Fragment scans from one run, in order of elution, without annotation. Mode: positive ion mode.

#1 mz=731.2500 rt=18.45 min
163.0611; 0.036
184.0739; 0.583
185.0774; 0.082
237.0801; 1.000
238.0807; 0.384
311.0988; 0.050
312.1002; 0.032

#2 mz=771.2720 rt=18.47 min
184.1251; 0.062
587.5130; 0.051
711.4665; 1.000
712.4278; 0.551

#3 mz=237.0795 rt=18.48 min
57.0850; 0.030
123.0302; 0.054
133.1092; 0.032
159.0581; 0.073
177.2194; 0.176
178.1432; 0.054
179.1385; 0.229
181.1973; 0.119
191.1438; 0.135
195.1872; 0.073
205.1685; 0.052
207.2304; 0.030
219.1729; 1.000
223.1347; 0.083

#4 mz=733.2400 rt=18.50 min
184.0739; 1.000
185.0774; 0.038
237.0801; 0.406
238.0807; 0.229
239.0766; 0.179
240.0780; 0.052

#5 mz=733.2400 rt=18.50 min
184.0501; 0.241
237.0655; 0.047
238.0750; 0.039
239.0778; 0.034
683.5580; 0.190
684.2095; 1.000

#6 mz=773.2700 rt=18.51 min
221.1247; 0.045
355.1736; 0.059
385.2594; 0.060
455.2068; 0.060
470.2324; 0.060
504.3257; 0.057
564.5941; 0.151
608.6490; 0.051
627.3027; 0.057
668.0864; 0.083
669.1790; 0.050
713.6650; 0.332
714.7015; 0.582
727.8435; 0.167
737.4399; 0.117
755.3633; 0.678
756.7410; 1.000
763.6050; 0.196

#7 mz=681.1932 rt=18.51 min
163.0408; 0.114
207.0359; 0.053
237.0475; 1.000
311.0722; 0.128
385.0724; 0.109
459.1283; 0.106

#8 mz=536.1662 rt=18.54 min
147.0661; 0.147
149.0453; 0.425
167.0559; 0.049
221.0850; 0.142
223.0643; 0.098
239.0957; 0.036
281.0520; 1.000
299.0624; 0.591
326.9666; 0.129
341.0187; 0.157
344.9773; 0.145
359.0298; 0.091
415.0380; 0.472

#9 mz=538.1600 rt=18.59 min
281.0851; 0.075
282.0982; 0.033
283.0947; 0.104
505.1402; 0.361
520.1578; 0.046
521.1426; 1.000

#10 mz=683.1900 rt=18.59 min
163.0539; 0.180
207.1204; 0.092
223.0708; 0.053
237.0718; 1.000
238.0971; 0.397
239.0573; 0.393
283.2554; 0.259
284.2812; 0.055
311.0517; 0.068
312.0605; 0.050
313.0858; 0.076
385.3262; 0.057
387.1895; 0.093
431.1781; 0.062
459.1815; 0.050
460.3031; 0.042
461.2186; 0.113
674.2981; 0.033

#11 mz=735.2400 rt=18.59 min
184.0737; 1.000
185.0773; 0.283
186.0782; 0.128
237.0799; 0.429
238.0803; 0.322
239.0764; 0.488
240.0775; 0.187
241.0732; 0.057

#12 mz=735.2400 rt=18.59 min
184.0406; 0.132
185.0493; 0.032
239.1048; 0.045
685.4420; 0.109
686.1901; 1.000

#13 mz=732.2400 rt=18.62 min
163.0608; 0.032
184.0737; 1.000
237.0799; 0.781
238.0804; 0.222
239.0764; 0.256
311.0988; 0.034

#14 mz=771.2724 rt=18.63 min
369.2197; 0.036
647.4849; 1.000
711.4782; 0.961
712.4520; 0.625
713.4180; 0.052
753.4438; 0.084

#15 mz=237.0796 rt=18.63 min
104.0603; 0.060
111.0594; 0.074
123.0553; 0.109
131.0892; 0.037
138.1247; 0.040
153.0467; 0.088
165.1208; 0.056
166.1699; 0.072
179.0677; 0.230
180.1940; 0.049
193.0690; 0.077
195.2420; 0.066
201.1978; 0.040
209.2018; 0.093
209.9100; 0.031
219.1095; 1.000

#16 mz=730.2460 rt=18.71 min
184.0364; 0.525
237.0348; 0.114
681.1446; 1.000
711.6215; 0.055
712.5775; 0.044

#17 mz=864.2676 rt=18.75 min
113.9379; 0.048
149.0460; 0.158
192.1533; 0.044
223.0648; 0.116
237.0803; 0.604
266.9991; 0.130
273.6949; 0.055
281.0519; 0.352
285.0101; 0.273
299.0628; 0.154
341.0189; 0.427
355.0707; 1.000
359.0285; 0.291
371.0943; 0.056
415.0341; 0.114
429.0912; 0.113
438.4143; 0.047
615.2260; 0.055

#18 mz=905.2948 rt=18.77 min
353.2586; 0.088
518.3049; 0.144
739.4772; 0.088
754.7857; 0.109
755.6367; 0.084
780.6014; 0.330
820.5609; 0.110
822.6965; 0.117
830.5671; 0.246
831.6285; 0.225
837.1390; 0.146
845.5115; 0.293
846.5488; 0.160
847.6801; 0.160
848.9253; 0.155
865.5212; 0.102
887.5565; 1.000
888.7381; 0.351

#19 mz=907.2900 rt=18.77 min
478.4155; 0.171
504.2983; 0.957
505.3536; 0.166
624.4334; 0.526
625.5547; 0.297
688.5245; 0.335
780.6013; 0.332
781.5665; 0.257
783.1732; 0.180
788.3492; 0.159
806.8118; 0.163
831.6150; 0.182
846.5132; 0.750
847.6729; 1.000
848.6232; 0.264
851.5768; 0.443
877.5741; 0.280
889.7393; 0.347

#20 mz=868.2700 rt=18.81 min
146.9821; 0.846
260.7271; 0.417
273.1936; 0.399
282.0483; 0.468
304.9251; 0.596
335.9178; 0.440
355.0664; 0.624
356.0673; 0.549
357.0659; 1.000
407.6892; 0.433
564.5029; 0.517
589.9082; 0.483
598.4925; 0.557
621.5255; 0.472
670.3192; 0.541

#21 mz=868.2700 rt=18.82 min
355.0762; 0.159
356.0697; 0.146
357.0067; 0.264
358.1559; 0.113
359.1476; 0.106
372.1681; 0.064
373.1442; 0.069
431.1519; 0.092
447.1666; 0.090
505.1334; 0.135
507.1887; 0.119
579.2867; 0.062
580.2248; 0.064
782.6568; 0.289
783.7184; 0.094
818.3777; 0.337
819.2248; 1.000
833.2420; 0.237

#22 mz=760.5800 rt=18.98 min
184.0304; 1.000
185.0510; 0.219
186.0467; 0.053

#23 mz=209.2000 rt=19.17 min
100.1290; 0.184
121.1469; 0.034
135.0981; 0.068
139.0879; 0.367
149.0425; 0.765
151.1922; 0.088
152.2004; 0.214
163.1688; 0.062
166.1456; 0.062
167.0445; 0.508
181.1873; 0.040
182.1929; 0.526
190.1760; 0.041
191.0709; 1.000
192.1248; 0.150

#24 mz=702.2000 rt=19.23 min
237.0801; 1.000
238.0806; 0.283
239.0765; 0.340
311.0984; 0.037

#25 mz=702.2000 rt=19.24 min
207.0925; 0.059
237.0512; 1.000
238.0330; 0.349
239.0138; 0.423
311.0702; 0.109
312.0758; 0.075
313.0530; 0.107
355.0820; 0.038
357.0612; 0.041
385.1051; 0.039
387.1021; 0.077
431.1230; 0.033
685.0771; 0.084

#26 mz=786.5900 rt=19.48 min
184.0752; 1.000
185.0166; 0.252
186.0433; 0.070
367.2714; 0.051
656.5477; 0.042
727.5627; 0.050
743.5149; 0.346
768.6026; 0.045
769.6454; 0.041

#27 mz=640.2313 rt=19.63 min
237.0210; 1.000
311.0618; 0.147
355.0517; 0.037
371.0536; 0.150
385.0546; 0.055
459.0670; 0.059
623.4579; 0.061

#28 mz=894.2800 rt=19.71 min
237.0573; 0.132
355.0054; 0.120
429.0255; 0.033
503.0598; 0.077
577.0969; 0.075
799.0356; 0.089
845.1077; 1.000

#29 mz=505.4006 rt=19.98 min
281.1407; 0.081
339.0312; 0.058
371.2964; 0.072
391.2087; 0.063
420.0839; 0.044
425.2923; 0.042
428.3312; 0.058
443.0046; 0.040
445.1413; 0.055
447.2839; 0.155
448.2113; 0.046
454.2082; 0.058
476.2598; 0.046
487.3773; 0.490
488.3583; 0.300
489.0044; 0.069
496.8788; 1.000
497.4823; 0.475

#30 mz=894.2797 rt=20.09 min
237.0887; 0.058
355.0407; 0.156
429.0510; 0.055
503.1708; 0.108
576.9730; 0.130
798.5109; 0.040
799.1675; 0.124
843.9557; 0.043
845.1892; 1.000

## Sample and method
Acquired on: LTQ Velos ETD
Run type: pooled QC
Method: lipidomics LC-MS/MS positive mode
Study: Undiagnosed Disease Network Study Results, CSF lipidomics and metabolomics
